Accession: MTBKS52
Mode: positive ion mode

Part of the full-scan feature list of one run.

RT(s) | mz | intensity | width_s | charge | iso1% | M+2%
597 | 112.950 | 1.1e1 | 4 | - | - | -
597 | 100.018 | 9.1e0 | 3 | - | - | -
597 | 166.970 | 6.1e0 | 6 | - | - | -
598 | 437.183 | 1.9e1 | 5 | - | - | -
598 | 101.073 | 1.0e1 | 5 | - | - | -
598 | 100.021 | 7.1e0 | 5 | - | - | -
599 | 149.952 | 1.3e1 | 4 | - | - | -
599 | 185.992 | 1.2e1 | 5 | - | - | -
599 | 125.970 | 7.4e0 | 6 | - | - | -
600 | 446.256 | 2.2e1 | 4 | - | - | -
600 | 100.505 | 2.0e1 | 3 | - | - | -
600 | 101.066 | 1.7e1 | 5 | - | - | -
601 | 182.979 | 4.8e1 | 5 | - | - | -
601 | 171.998 | 2.9e1 | 7 | - | - | -
602 | 113.970 | 3.7e1 | 4 | - | - | -
602 | 129.056 | 6.7e0 | 7 | - | - | -
603 | 172.974 | 2.7e1 | 4 | - | - | -
603 | 113.014 | 2.7e1 | 4 | - | - | -
604 | 113.963 | 3.4e1 | 11 | - | - | -
604 | 140.000 | 1.9e1 | 4 | - | - | -
605 | 158.004 | 2.7e1 | 4 | - | - | -
605 | 304.883 | 9.5e0 | 4 | - | - | -
606 | 143.965 | 2.8e1 | 7 | - | - | -
606 | 145.930 | 1.3e1 | 3 | - | - | -
606 | 102.029 | 1.3e1 | 5 | - | - | -
606 | 114.012 | 6.1e0 | 5 | - | - | -
606 | 112.966 | 7.8e0 | 5 | - | - | -
607 | 156.987 | 2.0e1 | 3 | - | - | -
607 | 101.505 | 4.1e0 | 5 | - | - | -
607 | 128.961 | 3.4e1 | 5 | - | - | -
607 | 115.964 | 1.1e1 | 5 | - | - | -
608 | 101.066 | 1.5e1 | 5 | - | - | -
608 | 278.889 | 6.1e0 | 5 | - | - | -
608 | 145.952 | 1.9e1 | 6 | - | - | -
608 | 110.527 | 8.1e0 | 3 | - | - | -
609 | 141.965 | 7.9e1 | 21 | - | - | -
609 | 110.510 | 5.1e0 | 4 | - | - | -
609 | 125.970 | 1.4e1 | 7 | - | - | -
610 | 381.253 | 1.6e1 | 5 | - | - | -
610 | 176.964 | 7.2e0 | 4 | - | - | -
611 | 111.523 | 4.4e1 | 24 | - | - | -
611 | 101.077 | 1.5e1 | 5 | - | - | -
611 | 172.981 | 3.8e1 | 3 | - | - | -
612 | 169.976 | 1.8e1 | 3 | - | - | -
612 | 141.019 | 9.1e0 | 7 | - | - | -
612 | 101.502 | 5.6e0 | 9 | - | - | -
612 | 699.327 | 1.4e1 | 3 | - | - | -
613 | 112.517 | 2.5e1 | 16 | - | - | -
613 | 413.294 | 5.1e0 | 5 | - | - | -
613 | 154.995 | 2.2e1 | 4 | - | - | -
613 | 130.009 | 1.1e1 | 5 | - | - | -
614 | 139.987 | 2.1e1 | 3 | - | - | -
614 | 114.981 | 9.1e0 | 4 | - | - | -
614 | 253.902 | 7.1e0 | 6 | - | - | -
614 | 143.960 | 3.1e1 | 5 | - | - | -
614 | 110.524 | 1.3e1 | 4 | - | - | -
615 | 153.986 | 2.6e1 | 4 | - | - | -
615 | 165.985 | 1.7e1 | 4 | - | - | -
615 | 137.974 | 8.1e0 | 3 | - | - | -
615 | 699.378 | 1.6e1 | 4 | - | - | -
616 | 184.985 | 6.9e1 | 3 | - | - | -
616 | 183.984 | 1.4e1 | 4 | - | - | -
617 | 112.955 | 1.3e1 | 5 | - | - | -
617 | 256.912 | 9.1e0 | 4 | - | - | -
617 | 109.520 | 7.1e0 | 5 | - | - | -
618 | 115.980 | 6.6e0 | 3 | - | - | -
618 | 171.994 | 1.9e1 | 4 | - | - | -
619 | 101.068 | 2.0e1 | 4 | - | - | -
619 | 144.988 | 8.1e0 | 5 | - | - | -
619 | 100.512 | 4.3e1 | 6 | - | - | -
619 | 158.009 | 2.3e1 | 7 | - | - | -
620 | 358.814 | 8.1e0 | 4 | - | - | -
621 | 102.032 | 1.3e1 | 6 | - | - | -
622 | 153.986 | 2.1e1 | 7 | - | - | -
623 | 169.995 | 1.2e1 | 5 | - | - | -
623 | 274.839 | 6.1e0 | 3 | - | - | -
624 | 115.007 | 4.1e0 | 4 | - | - | -
624 | 381.250 | 1.9e1 | 6 | - | - | -
624 | 213.156 | 1.3e1 | 4 | - | - | -
624 | 111.873 | 4.1e0 | 4 | - | - | -
624 | 173.977 | 3.0e0 | 7 | - | - | -
625 | 145.955 | 2.0e1 | 4 | - | - | -
625 | 126.968 | 1.2e1 | 6 | - | - | -
625 | 304.867 | 7.1e0 | 3 | - | - | -
625 | 181.998 | 6.1e0 | 3 | - | - | -
625 | 130.968 | 8.3e1 | 5 | - | - | -
626 | 113.967 | 3.8e1 | 4 | - | - | -
626 | 147.967 | 1.6e1 | 6 | - | - | -
627 | 102.513 | 6.6e0 | 3 | - | - | -
628 | 141.961 | 6.8e1 | 5 | - | - | -
628 | 100.012 | 1.3e1 | 7 | - | - | -
628 | 146.979 | 7.6e0 | 4 | - | - | -
628 | 370.814 | 8.0e0 | 4 | - | - | -
629 | 100.511 | 4.7e1 | 10 | - | - | -
629 | 368.145 | 7.2e0 | 5 | - | - | -
629 | 328.846 | 2.5e0 | 3 | - | - | -
630 | 111.519 | 4.5e1 | 5 | - | - | -
630 | 102.029 | 1.6e1 | 5 | - | - | -
630 | 159.967 | 2.7e1 | 5 | - | - | -
630 | 303.876 | 1.9e1 | 6 | - | - | -
631 | 102.093 | 9.0e0 | 3 | - | - | -
631 | 225.016 | 4.1e0 | 6 | - | - | -
631 | 112.520 | 2.6e1 | 7 | - | - | -
631 | 282.925 | 2.4e1 | 4 | - | - | -
631 | 149.945 | 1.1e1 | 4 | - | - | -
631 | 115.981 | 1.0e1 | 4 | - | - | -
631 | 148.971 | 9.1e0 | 4 | - | - | -
632 | 113.015 | 2.1e1 | 3 | - | - | -
632 | 367.145 | 1.2e1 | 4 | - | - | -
634 | 143.960 | 4.2e1 | 5 | - | - | -
634 | 101.073 | 2.4e1 | 6 | - | - | -
634 | 129.048 | 1.2e1 | 7 | - | - | -
635 | 141.963 | 7.9e1 | 4 | - | - | -
635 | 113.968 | 3.2e1 | 4 | - | - | -
635 | 342.834 | 5.1e0 | 4 | - | - | -
636 | 169.980 | 2.1e1 | 5 | - | - | -
636 | 700.323 | 8.1e0 | 4 | - | - | -
636 | 403.822 | 5.1e0 | 4 | - | - | -
637 | 110.021 | 7.7e1 | 10 | - | - | -
637 | 241.885 | 4.1e1 | 7 | - | - | -
637 | 153.986 | 2.0e1 | 3 | - | - | -
637 | 157.037 | 9.1e0 | 3 | - | - | -
637 | 109.528 | 4.4e0 | 5 | - | - | -
639 | 113.968 | 4.0e1 | 7 | - | - | -
639 | 160.991 | 7.7e0 | 4 | - | - | -
639 | 110.520 | 1.2e1 | 8 | - | - | -
640 | 112.513 | 1.6e1 | 3 | - | - | -
641 | 160.976 | 9.7e0 | 4 | - | - | -
641 | 109.023 | 6.5e0 | 6 | - | - | -
641 | 175.045 | 4.1e0 | 5 | - | - | -
641 | 140.994 | 3.3e1 | 5 | - | - | -
641 | 286.904 | 1.4e1 | 4 | - | - | -
641 | 165.996 | 1.2e1 | 4 | - | - | -
642 | 117.952 | 1.0e1 | 3 | - | - | -
643 | 149.956 | 2.0e1 | 4 | - | - | -
644 | 139.024 | 1.8e1 | 4 | - | - | -
644 | 101.510 | 8.1e0 | 3 | - | - | -
644 | 129.044 | 6.1e0 | 6 | - | - | -
645 | 172.978 | 2.2e1 | 3 | - | - | -
645 | 142.987 | 1.3e1 | 4 | - | - | -
645 | 223.983 | 1.9e1 | 5 | - | - | -
647 | 113.015 | 2.9e1 | 6 | - | - | -
647 | 158.009 | 2.3e1 | 3 | - | - | -
647 | 171.137 | 6.1e0 | 6 | - | - | -
647 | 101.076 | 1.9e1 | 8 | - | - | -
648 | 139.039 | 1.2e1 | 6 | - | - | -
649 | 141.966 | 8.2e1 | 7 | - | - | -
652 | 100.511 | 4.2e1 | 20 | - | - | -
652 | 158.004 | 2.6e1 | 3 | - | - | -
653 | 171.991 | 2.4e1 | 9 | - | - | -
653 | 518.305 | 2.1e1 | 4 | - | - | -
653 | 100.008 | 1.2e1 | 3 | - | - | -
653 | 117.932 | 4.1e0 | 4 | - | - | -
653 | 146.976 | 1.0e1 | 4 | - | - | -
653 | 102.506 | 4.1e0 | 11 | - | - | -
654 | 113.968 | 4.2e1 | 12 | - | - | -
654 | 156.976 | 2.6e1 | 5 | - | - | -
654 | 187.944 | 7.1e0 | 5 | - | - | -
654 | 224.997 | 4.1e0 | 7 | - | - | -
654 | 108.960 | 3.0e0 | 4 | - | - | -
656 | 113.527 | 3.0e0 | 4 | - | - | -
656 | 112.976 | 1.5e1 | 5 | - | - | -
657 | 139.993 | 2.2e1 | 5 | - | - | -
657 | 110.526 | 1.0e1 | 6 | - | - | -
657 | 306.864 | 6.1e0 | 5 | - | - | -
657 | 151.959 | 4.3e0 | 7 | - | - | -
657 | 366.371 | 6.1e0 | 4 | - | - | -
658 | 130.971 | 7.0e1 | 4 | - | - | -
658 | 140.990 | 2.8e1 | 5 | - | - | -
659 | 239.904 | 6.1e0 | 5 | - | - | -
660 | 142.963 | 9.1e0 | 3 | - | - | -
660 | 130.001 | 8.1e0 | 4 | - | - | -
660 | 111.518 | 4.1e1 | 6 | - | - | -
661 | 101.046 | 9.3e0 | 4 | - | - | -
661 | 140.951 | 6.7e0 | 5 | - | - | -
661 | 113.523 | 5.4e0 | 4 | - | - | -
661 | 143.963 | 4.0e1 | 11 | - | - | -
661 | 223.993 | 1.8e1 | 5 | - | - | -
661 | 112.971 | 1.3e1 | 2 | - | - | -
661 | 242.886 | 1.1e1 | 3 | - | - | -
662 | 110.522 | 9.4e0 | 4 | - | - | -
662 | 166.016 | 6.1e0 | 5 | - | - | -
663 | 185.989 | 1.5e1 | 3 | - | - | -
663 | 249.936 | 7.8e0 | 5 | - | - | -
664 | 111.529 | 4.6e1 | 3 | - | - | -
664 | 306.890 | 1.0e1 | 4 | - | - | -
664 | 387.807 | 4.1e0 | 4 | - | - | -
665 | 110.019 | 7.9e1 | 6 | - | - | -
665 | 126.969 | 1.1e1 | 5 | - | - | -
666 | 100.017 | 1.1e1 | 6 | - | - | -
666 | 201.985 | 3.0e0 | 4 | - | - | -
666 | 112.513 | 1.9e1 | 4 | - | - | -
667 | 172.975 | 2.3e1 | 4 | - | - | -
667 | 156.973 | 2.1e1 | 3 | - | - | -
667 | 102.020 | 1.5e1 | 5 | - | - | -
668 | 142.977 | 1.4e1 | 6 | - | - | -
669 | 112.522 | 3.4e1 | 4 | - | - | -
670 | 113.963 | 3.3e1 | 5 | - | - | -
670 | 114.974 | 8.1e0 | 8 | - | - | -
670 | 314.921 | 4.1e0 | 4 | - | - | -
